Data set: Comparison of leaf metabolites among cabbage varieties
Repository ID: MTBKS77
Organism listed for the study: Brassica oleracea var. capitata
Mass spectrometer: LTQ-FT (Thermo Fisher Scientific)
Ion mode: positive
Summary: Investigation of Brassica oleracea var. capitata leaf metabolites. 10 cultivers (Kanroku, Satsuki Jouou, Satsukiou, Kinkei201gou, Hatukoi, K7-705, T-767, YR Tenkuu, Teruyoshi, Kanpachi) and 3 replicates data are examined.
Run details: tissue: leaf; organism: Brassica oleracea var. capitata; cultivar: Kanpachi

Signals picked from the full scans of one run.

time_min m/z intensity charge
20.68 309.997 1.1e4 -
20.68 610.305 8.2e3 -
20.71 381.035 2.8e4 -
20.75 378.039 4.3e4 -
20.75 543.127 2.5e4 -
20.75 418.019 2.3e4 -
20.75 294.263 7.6e3 -
20.79 540.946 4.3e4 -
20.79 540.939 1.1e4 -
20.86 360.149 1.0e4 -
20.86 1104.707 8.4e3 -
20.93 380.038 1.1e4 -
20.96 382.029 1.9e4 -
20.96 551.852 1.9e4 -
21.01 381.035 2.4e4 -
21.01 1123.594 8.7e3 -
21.01 142.097 8.7e3 -
21.01 379.044 7.7e3 -
21.01 377.046 5.8e3 -
21.04 198.185 1.6e4 -
21.07 839.215 4.5e4 -
21.07 202.089 2.4e4 -
21.07 249.206 1.4e4 -
21.07 810.954 9.7e3 -
21.07 1102.621 7.5e3 -
21.07 540.928 7.3e3 -
21.11 1110.365 2.9e4 -
21.11 811.400 2.5e4 -
21.11 1495.806 1.8e4 -
21.11 294.263 1.1e4 -
21.11 376.021 7.3e3 -
21.15 493.116 1.6e4 -
21.15 540.603 6.8e3 -
21.15 579.268 5.3e3 -
21.18 381.035 2.5e4 -
21.18 224.185 1.8e4 -
21.23 818.370 5.7e3 -
21.26 199.029 9.2e3 -
21.26 819.415 8.1e3 -
21.26 1104.704 6.2e3 -
21.29 266.232 4.6e4 -
21.29 737.228 4.1e4 -
21.29 1118.763 1.0e4 -
21.29 540.592 6.1e3 -
21.39 1148.759 1.1e4 -
21.39 378.016 6.0e3 -
21.44 142.097 1.0e4 -
21.44 324.207 8.4e3 -
21.44 810.348 4.8e3 -
21.44 1124.604 4.7e3 -
21.48 381.035 2.2e4 -
21.48 1119.769 7.4e3 -
21.51 611.276 6.1e3 -
21.55 212.118 2.9e4 -
21.58 382.029 1.9e4 -
21.58 540.593 7.5e3 -
21.61 235.173 6.3e3 -
21.61 470.343 4.4e3 -
21.66 348.164 3.1e4 -
21.66 348.158 2.5e4 -
21.66 380.022 1.9e4 -
21.66 309.997 1.1e4 -
21.66 223.473 5.2e3 -
21.69 224.185 1.8e4 -
21.69 199.029 1.2e4 -
21.69 360.150 7.3e3 -
21.69 376.020 6.6e3 -
21.72 379.043 8.3e3 -
21.76 266.235 4.6e3 -
21.79 1121.728 1.3e4 -
21.82 266.232 4.4e4 -
21.87 249.206 1.9e4 -
21.87 380.036 1.3e4 -
21.87 391.284 9.7e3 -
21.91 223.475 7.6e3 -
21.94 1104.704 7.8e3 -
21.98 1147.756 1.7e4 -
21.98 612.288 1.0e4 -
21.98 236.185 8.8e3 -
21.98 811.877 7.0e3 -
22.01 470.356 2.6e4 -
22.01 308.000 1.2e4 -
22.01 223.477 8.8e3 -
22.01 469.361 7.2e3 -
22.01 360.150 5.9e3 -
22.13 381.035 2.9e4 -
22.13 266.230 1.4e4 -
22.13 493.116 1.2e4 -
22.16 470.356 2.0e4 -
22.19 610.273 2.0e4 -
22.19 164.019 7.3e3 -
22.23 382.029 1.7e4 -
22.23 1139.651 1.6e4 -
22.23 812.416 1.2e4 -
22.23 195.087 1.2e4 -
22.23 164.018 7.5e3 -
22.23 381.029 5.4e3 -
22.26 164.020 4.6e4 -
22.26 224.185 1.7e4 -
22.26 834.406 9.9e3 -
22.30 811.879 7.1e3 -
22.30 811.439 6.7e3 -
22.34 470.356 2.8e4 -
22.34 726.359 2.3e4 1
22.34 1140.654 1.4e4 -
22.34 1118.794 6.4e3 -
22.37 236.177 4.9e3 -
22.41 1102.622 9.3e3 -
22.44 641.270 1.5e4 -
22.44 579.269 9.7e3 -
22.47 382.029 1.7e4 -
22.47 249.206 1.4e4 -
22.56 195.087 8.4e3 -
22.59 223.479 1.2e4 -
22.59 610.295 1.2e4 -
22.63 495.114 2.1e4 -
22.63 541.281 2.0e4 -
22.66 353.170 3.2e4 -
22.69 496.116 4.4e4 -
22.69 381.035 2.6e4 -
22.69 811.400 2.2e4 -
22.69 493.117 1.8e4 -
22.69 1495.802 1.5e4 -
22.69 143.118 9.6e3 -
22.69 1104.705 7.3e3 -
22.74 249.206 2.0e4 -
22.74 142.097 9.4e3 -
22.77 266.232 4.0e4 -
22.77 469.339 9.4e3 -
22.77 324.207 8.3e3 -
22.82 224.185 1.9e4 -
22.82 612.288 1.2e4 -
22.82 235.186 6.1e3 -
22.88 380.037 1.3e4 -
22.88 377.047 9.3e3 -
22.91 914.350 2.1e4 -
22.91 914.317 2.1e4 1
22.91 681.127 1.8e4 -
22.91 810.453 8.3e3 -
22.94 351.155 3.6e4 -
22.94 633.169 1.6e4 -
22.94 611.163 1.4e4 -
22.94 607.264 1.2e4 -
22.97 306.100 4.6e4 -
22.97 628.202 2.5e4 -
22.97 683.125 2.1e4 -
23.00 394.113 3.7e4 -
23.00 1125.683 2.2e4 -
23.00 963.461 1.8e4 -
23.04 320.113 4.0e4 -
23.04 320.110 1.0e4 -
23.07 355.150 3.0e4 -
23.07 308.000 1.6e4 -
23.07 1123.596 9.7e3 -
23.11 494.116 3.4e4 -
23.11 225.148 1.8e4 -
23.14 381.035 2.7e4 -
23.14 195.088 8.9e3 -
23.17 142.097 1.2e4 -
23.17 609.234 5.8e3 -
23.20 726.359 1.2e4 -
23.24 198.185 1.3e4 -
23.24 379.043 8.0e3 -
23.29 249.206 1.8e4 -
23.29 495.114 1.8e4 -
23.29 294.264 1.2e4 -
23.32 532.166 2.2e4 -
23.32 336.106 2.0e4 -
23.32 1363.508 1.6e4 -
23.32 309.997 1.3e4 -
23.32 1119.660 1.0e4 -
23.35 382.029 2.1e4 -
23.35 235.173 7.4e3 -
23.38 391.041 4.6e4 -
23.38 999.318 2.8e4 -
23.38 551.852 1.9e4 -
23.38 324.207 8.0e3 -
23.41 391.035 3.2e4 -
23.41 393.041 1.9e4 -
23.41 469.362 7.2e3 -
23.41 1119.767 5.4e3 -
23.45 381.035 2.5e4 -
23.53 224.185 1.5e4 -
23.57 469.347 7.4e3 -
23.60 379.043 8.8e3 -
23.63 501.160 4.4e4 -
23.63 742.255 2.9e4 -
23.63 610.305 1.0e4 -
23.63 143.117 8.0e3 -
23.63 239.211 6.6e3 -
23.66 1146.752 2.5e4 -
23.66 1495.805 1.2e4 -
23.66 267.236 6.3e3 -
23.72 540.593 9.1e3 -
23.75 198.185 1.4e4 -
23.75 611.264 1.0e4 -
23.82 1119.647 1.3e4 -
23.82 609.233 7.8e3 -
23.94 818.412 2.3e4 -
23.94 727.363 1.0e4 -
